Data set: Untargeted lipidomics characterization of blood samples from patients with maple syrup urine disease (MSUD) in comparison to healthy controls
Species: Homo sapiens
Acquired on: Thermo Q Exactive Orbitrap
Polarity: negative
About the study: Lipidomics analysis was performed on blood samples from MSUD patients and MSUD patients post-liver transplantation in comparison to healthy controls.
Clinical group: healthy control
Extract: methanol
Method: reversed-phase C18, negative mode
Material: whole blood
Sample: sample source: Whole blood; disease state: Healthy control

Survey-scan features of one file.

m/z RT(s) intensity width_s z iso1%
308.1619 51 1.4e4 30 - -
170.0926 51 1.4e4 28 - -
158.0714 51 1.3e4 27 - -
240.1353 51 1.2e4 28 - -
237.1356 51 1.2e4 24 - -
150.0743 51 1.0e4 22 - -
144.0484 51 9.3e3 8 - -
278.1511 51 9.0e3 8 - -
289.1302 51 8.9e3 11 - -
184.1084 51 8.8e3 23 - -
204.9399 51 7.5e3 9 - -
341.1091 51 7.3e3 9 - -
178.9593 51 6.9e3 3 - -
151.0866 52 8.4e4 47 - -
368.9768 52 7.0e4 4 - -
204.1137 52 3.8e4 40 - -
203.0929 52 3.6e4 42 - -
141.0658 52 2.8e4 41 - -
180.1134 52 1.8e4 35 - -
131.0603 52 1.7e4 39 - -
175.0869 52 1.4e4 27 - -
216.1139 52 1.3e4 27 - -
238.1560 52 1.2e4 32 - -
142.0399 52 9.3e3 13 - -
267.1353 52 6.8e3 2 - -
211.1084 52 9.0e4 54 - -
166.0864 52 4.0e4 57 - -
178.0614 52 2.2e4 37 - -
157.0609 52 1.9e4 57 - -
262.1563 52 1.7e4 28 - -
186.1128 52 1.3e4 36 - -
155.0452 52 1.1e4 37 - -
310.1775 52 9.7e3 24 - -
231.1430 52 9.0e3 6 - -
724.1837 52 8.0e3 3 - -
251.1403 52 7.7e3 4 - -
187.1080 52 7.6e3 4 - -
239.1288 52 7.6e3 2 - -
191.0559 52 7.2e3 9 - -
183.0767 52 3.3e4 47 - -
238.1196 52 2.5e4 44 - -
158.8921 52 1.1e4 38 - -
181.0611 52 9.7e3 32 - -
148.0757 52 8.4e3 4 - -
327.1928 52 8.0e3 7 - -
146.1005 52 7.8e3 5 - -
265.1308 53 8.3e3 2 - -
253.1559 53 8.0e3 4 - -
152.0343 53 7.9e3 34 - -
216.0885 54 8.2e3 5 - -
187.0092 54 2.8e4 94 - -
218.1296 54 9.0e3 22 - -
213.0856 54 8.2e3 6 - -
286.9342 54 6.6e3 7 - -
202.0286 55 3.5e4 4 - -
222.0769 55 1.6e4 7 - -
255.2459 55 8.5e3 5 - -
130.0578 55 7.0e3 2 - -
328.2366 55 6.4e3 3 - -
228.1239 56 1.9e4 50 - -
128.0704 56 1.3e4 44 - -
144.0485 56 8.7e3 2 - -
188.1285 56 8.6e3 5 - -
267.1353 56 8.2e3 6 - -
286.1664 56 8.0e3 9 - -
288.1819 56 7.8e3 8 - -
322.1773 56 6.9e3 3 - -
136.0755 56 6.7e3 4 - -
149.0345 56 9.1e3 20 - -
176.9803 56 7.3e3 3 - -
279.1464 57 7.2e3 5 - -
327.1354 57 1.7e4 8 - -
178.9594 57 8.0e3 4 - -
145.0760 58 9.6e3 26 - -
297.0473 58 8.0e3 8 - -
131.0353 58 2.5e4 8 - -
313.2388 58 2.2e4 20 - -
148.0757 58 6.8e3 7 - -
214.1527 58 6.3e3 3 - -
255.2465 58 1.0e4 7 - -
365.0318 58 9.6e3 5 - -
271.1192 58 7.9e3 15 - -
191.1013 58 6.3e3 3 - -
309.2075 59 1.8e4 12 - -
255.0879 59 2.2e4 13 - -
282.2442 60 7.8e3 8 - -
207.1386 60 2.8e4 7 - -
335.2232 60 2.0e4 13 - -
226.1447 60 1.0e4 26 - -
298.2471 60 8.9e3 8 - -
197.0816 60 8.5e3 11 - -
267.1717 60 7.1e3 12 - -
243.1966 60 7.0e3 2 - -
144.0484 60 6.9e3 6 - -
251.1403 60 6.0e3 4 - -
132.0654 60 5.8e3 8 - -
224.0272 61 6.5e4 8 - -
240.0584 61 4.9e4 8 - -
261.0671 61 2.1e4 6 - -
237.1357 61 6.4e3 3 - -
369.0220 61 6.4e3 6 - -
271.9407 61 6.0e3 4 - -
227.1033 61 5.5e3 4 - -
236.0784 61 8.4e3 2 - -
195.1021 61 8.1e3 7 - -
296.2314 61 6.8e3 3 - -
594.3421 62 5.8e4 5 1 35
295.1090 62 9.0e3 3 - -
132.9222 62 8.0e3 26 - -
237.1495 63 3.5e4 6 - -
511.1830 63 1.2e4 12 - -
283.1916 63 6.6e3 7 - -
222.0770 63 6.0e3 3 - -
492.2738 63 1.1e4 5 - -
231.1431 63 7.4e3 5 - -
260.9634 63 6.5e3 5 - -
141.0546 64 7.2e3 21 - -
282.9579 64 7.0e3 5 - -
221.9578 64 6.4e3 4 - -
182.1178 64 8.8e3 63 - -
249.1495 64 1.4e4 7 - -
519.2599 64 1.1e4 2 - -
305.5706 64 9.1e3 12 - -
211.1700 64 6.8e3 10 - -
282.2442 64 6.3e3 2 - -
139.0753 65 8.1e3 6 - -
137.0232 65 7.5e3 30 - -
194.0816 65 7.1e3 15 - -
166.0501 65 6.2e3 15 - -
570.3420 65 3.9e4 4 1 26
297.1245 65 9.4e3 4 - -
229.1808 66 6.6e3 3 - -
214.1526 66 6.3e3 5 - -
207.1023 66 6.3e3 4 - -
376.9877 66 6.1e3 3 - -
178.9594 66 7.1e3 11 - -
225.1607 66 7.2e3 9 - -
188.1286 66 6.9e3 7 - -
193.1227 66 5.4e3 4 - -
391.2859 67 5.1e4 4 1 25
205.0978 67 6.4e3 8 - -
158.0894 67 6.3e3 4 - -
214.1082 67 7.7e3 10 - -
267.1352 67 7.4e3 4 - -
195.1020 67 6.7e3 14 - -
163.0504 67 5.9e3 2 - -
294.2158 68 9.9e3 8 - -
283.1917 68 6.3e3 3 - -
285.1349 68 5.8e3 7 - -
143.0200 68 8.2e3 44 - -
237.9745 69 8.7e3 5 - -
161.0817 69 5.8e3 3 - -
392.9770 69 1.2e4 4 - -
343.0374 69 1.2e4 50 - -
432.3119 69 9.7e3 3 - -
337.2384 69 9.3e3 18 - -
148.0757 69 7.6e3 6 - -
165.0548 70 7.0e3 2 - -
281.1396 70 6.9e3 4 - -
159.9779 70 4.7e3 4 - -
255.2469 70 1.1e4 15 - -
447.1344 70 1.0e4 51 - -
221.1544 70 9.7e3 9 - -
476.9790 70 7.5e3 3 - -
329.2337 70 5.9e3 4 - -
177.0913 70 4.9e3 4 - -
262.0958 71 8.8e3 9 - -
441.2498 71 6.5e3 3 - -
238.1561 71 6.3e3 4 - -
125.0344 71 6.3e3 10 - -
299.0049 71 6.2e3 2 - -
143.9903 71 1.7e4 48 - -
297.2344 71 1.1e4 4 - -
134.8637 71 5.7e3 3 - -
159.0766 71 4.9e3 5 - -
449.2550 72 3.1e4 3 1 28
204.9400 72 8.1e3 11 - -
164.8946 72 7.1e3 2 - -
462.9640 72 2.2e4 4 - -
418.9739 72 1.7e4 5 - -
453.3225 72 9.1e3 4 - -
343.2129 72 8.1e3 13 - -
229.1808 72 5.8e3 4 - -
197.0814 72 5.6e3 3 - -
237.1244 72 5.2e3 9 - -
144.0736 72 4.8e3 8 - -
203.0558 73 5.5e3 3 - -
240.9684 73 7.2e3 37 - -
158.0895 73 6.6e3 4 - -
193.0863 73 5.7e3 3 - -
339.2543 74 6.6e3 2 - -
252.1355 74 5.3e3 5 - -
267.1142 74 1.2e5 8 1 17
346.1776 74 8.4e3 3 - -
260.9633 74 7.8e3 8 - -
224.0855 74 5.9e3 5 - -
283.2807 74 5.1e3 6 - -
197.1541 74 5.1e4 10 - -
236.9769 74 3.1e4 83 - -
297.1247 74 1.9e4 5 - -
282.9578 74 6.6e3 12 - -
264.1356 74 5.4e3 5 - -
194.9052 75 5.4e4 76 - -
223.1701 75 1.6e4 4 - -
166.0500 75 7.0e3 18 - -
289.1297 75 6.5e3 13 - -
162.9390 75 6.1e3 4 - -
525.1986 75 4.9e3 4 - -
162.0187 75 4.6e3 4 - -
291.1968 75 1.5e4 10 - -
608.2403 75 1.2e4 4 - -
154.1057 75 6.6e3 6 - -
331.1765 75 6.2e3 8 - -
207.1023 75 4.9e3 5 - -
132.0654 75 4.9e3 3 - -
303.1453 76 5.6e3 3 - -
594.3420 76 9.9e4 6 1 38
583.2569 76 8.0e4 5 1 32
189.0768 76 7.4e3 2 - -
147.0440 76 6.1e3 5 - -
195.9052 76 1.1e4 69 - -
532.2682 76 9.2e3 15 - -
198.1575 76 8.4e3 4 - -
197.0814 76 6.7e3 7 - -
153.0547 76 6.6e3 3 - -
271.1666 76 4.5e3 3 - -
350.2106 77 4.4e4 5 1 20
315.2543 77 2.6e4 5 - -
267.1968 77 1.2e4 22 - -
593.3298 77 9.0e3 3 - -
165.0548 77 5.4e3 9 - -
257.1758 77 5.3e4 89 - -
401.3024 77 3.6e4 4 1 23
325.1198 77 1.6e4 5 - -
186.1572 77 1.2e4 47 - -
281.2409 77 7.8e3 4 - -
293.1763 77 6.8e3 4 - -
190.9853 77 5.1e3 6 - -
492.2737 78 2.6e4 5 1 29
313.1563 78 1.1e4 4 - -
177.9674 78 7.5e3 32 - -
361.0110 78 7.1e3 5 - -
301.1296 78 6.8e3 9 - -
262.9553 78 6.5e3 5 - -
148.0757 78 6.1e3 5 - -
327.2180 78 5.8e3 6 - -
498.9305 78 5.8e3 4 - -
207.0506 78 5.7e3 9 - -
229.1192 78 5.6e3 7 - -
177.0913 78 4.6e3 3 - -
191.9831 78 1.9e4 79 - -
283.1377 78 1.0e4 4 - -
335.2233 78 8.6e3 5 - -
317.9768 79 1.3e4 77 - -
431.3167 79 1.2e4 4 - -
317.2123 79 7.1e3 5 - -
490.2165 79 6.8e3 3 - -
284.0303 79 6.4e3 5 - -
329.1609 79 5.9e3 5 - -
243.1965 79 1.9e4 9 - -
487.3281 79 1.0e4 2 - -
239.1288 79 9.2e3 26 - -
147.0553 79 7.4e3 8 - -
271.1917 79 6.3e3 3 - -
341.1512 80 1.2e4 3 - -
432.1932 80 1.2e4 2 - -
168.0769 80 6.2e3 3 - -
398.9820 80 5.9e3 4 - -
144.1099 80 5.3e3 4 - -
174.0012 80 7.7e3 24 - -
367.3584 81 5.2e3 2 - -
174.0551 81 4.9e3 3 - -
202.0717 81 5.7e3 7 - -
193.0863 81 5.2e3 4 - -
249.1496 81 5.1e3 3 - -
239.9128 81 7.7e3 5 - -
244.1193 81 5.4e3 5 - -
592.3262 82 2.7e4 5 1 40
608.2403 82 2.0e4 4 1 39
221.9577 82 6.7e3 3 - -
339.2542 82 2.3e4 4 - -
429.1919 82 9.8e3 12 - -
236.9712 83 1.6e5 119 - -
521.2761 83 1.8e4 3 - -
489.2136 83 1.8e4 11 - -
201.0208 83 1.2e4 2 - -
490.2580 83 1.1e4 4 - -
395.2441 83 5.9e3 5 - -
250.1561 83 5.7e3 3 - -
377.9855 83 5.0e3 3 - -
171.1130 83 4.5e3 3 - -
208.9498 83 1.2e4 69 - -
134.8637 83 7.4e3 21 - -
351.2544 83 7.3e3 13 - -
260.9633 83 7.0e3 7 - -
243.1350 83 6.6e3 6 - -
270.1692 83 5.1e3 6 - -
196.0973 83 4.9e3 3 - -
286.1663 84 6.9e3 2 - -
367.3583 84 6.2e3 3 - -
409.2232 84 5.7e3 3 - -
186.1209 84 5.3e3 5 - -
534.9848 84 3.4e4 3 - -
506.9896 84 2.7e4 3 - -
297.1247 84 2.0e4 3 - -
442.9938 84 1.3e4 3 - -
392.9770 84 1.1e4 2 - -
255.2463 84 8.8e3 7 - -
239.1400 84 6.5e3 5 - -
438.2945 84 6.5e3 4 - -
189.0768 84 5.8e3 5 - -
303.1450 84 5.3e3 4 - -
309.1534 84 1.7e4 17 - -
476.2273 84 7.2e3 3 - -
283.2480 84 5.6e3 9 - -
491.3380 85 7.5e3 2 - -
642.3414 85 8.2e3 2 - -
535.3103 85 8.1e3 3 - -
239.0955 85 6.6e3 6 - -
195.1021 85 6.4e3 10 - -
181.0086 85 5.7e3 13 - -
618.3417 86 3.6e4 4 1 45
223.1700 86 2.3e4 4 - -
239.1650 86 1.7e4 6 - -
271.1554 86 7.4e3 5 - -
339.3270 86 6.4e3 10 - -
282.2443 86 6.1e3 9 - -
307.1587 86 1.2e4 3 - -
221.1544 86 6.7e3 5 - -
147.0440 86 4.4e3 3 - -
431.3168 87 1.7e4 4 - -
512.9604 87 1.1e4 3 - -
255.1603 87 6.9e3 14 - -
327.2180 87 6.9e3 9 - -
299.0061 87 6.7e3 8 - -
361.0108 87 6.3e3 2 - -
158.0893 87 5.6e3 7 - -
146.0447 87 5.1e3 3 - -
201.0613 88 1.4e4 46 - -
250.1197 88 7.9e3 5 - -
540.2735 88 7.7e3 3 - -
177.0396 88 7.7e3 8 - -
489.3224 88 7.2e3 3 - -
199.1082 88 5.8e3 7 - -
161.0810 88 5.7e3 8 - -
429.3010 88 6.1e4 3 1 35
516.2733 88 2.9e4 5 1 26
482.7564 88 9.4e3 11 - -
182.9205 88 8.7e3 31 - -
503.1151 88 6.8e3 2 - -
278.2208 88 5.5e3 4 - -
195.0769 88 5.5e3 3 - -
190.9852 88 4.7e3 4 - -
376.2261 89 1.7e5 4 1 24
161.9126 89 8.8e3 15 - -
152.0342 89 5.5e3 2 - -
283.2807 89 4.8e3 5 - -
421.1556 89 1.4e5 4 1 22
448.1745 89 1.2e5 4 1 30
431.1842 89 1.2e5 3 - -
355.1682 89 4.2e4 4 1 23
385.1787 89 4.1e4 4 - -
481.3537 89 1.1e4 8 - -
475.2096 89 9.4e3 3 - -
343.1764 89 7.8e3 8 - -
256.1999 89 6.2e3 10 - -
238.9687 89 2.3e4 105 - -
485.1043 89 2.3e4 4 - -
669.1643 89 9.9e3 3 - -
214.1526 89 9.0e3 34 - -
239.9128 89 5.9e3 6 - -
294.2156 90 4.4e4 8 - -
317.2123 90 3.1e4 3 - -
525.6655 90 2.9e4 2 2 51
255.2468 90 1.1e4 11 - -
246.9812 90 8.5e3 40 - -
167.1432 90 5.6e3 7 - -
596.3577 90 1.9e4 4 - -
316.9791 90 1.3e4 75 - -
156.1020 90 6.5e3 3 - -
329.1609 90 6.2e3 8 - -
277.1446 91 7.5e3 19 - -
360.1933 91 7.2e3 3 - -
329.2336 91 6.5e3 3 - -
141.0545 91 5.8e3 6 - -
432.1931 91 7.8e4 3 1 29
379.1564 91 1.5e4 5 - -
325.2385 91 7.3e3 7 - -
270.1689 91 5.4e3 3 - -
513.6653 91 4.3e4 3 2 47
1283.7798 91 1.8e4 1 - -
1283.9202 91 1.4e4 3 - -
337.1330 91 1.3e4 3 - -
141.0178 91 1.1e4 3 - -
1476.5639 91 6.2e3 3 - -
413.1972 92 1.8e5 4 1 26
225.1856 92 3.9e4 4 - -
1498.0757 92 2.6e4 2 - -
494.2892 92 2.5e4 4 - -
1123.3037 92 1.9e4 3 - -
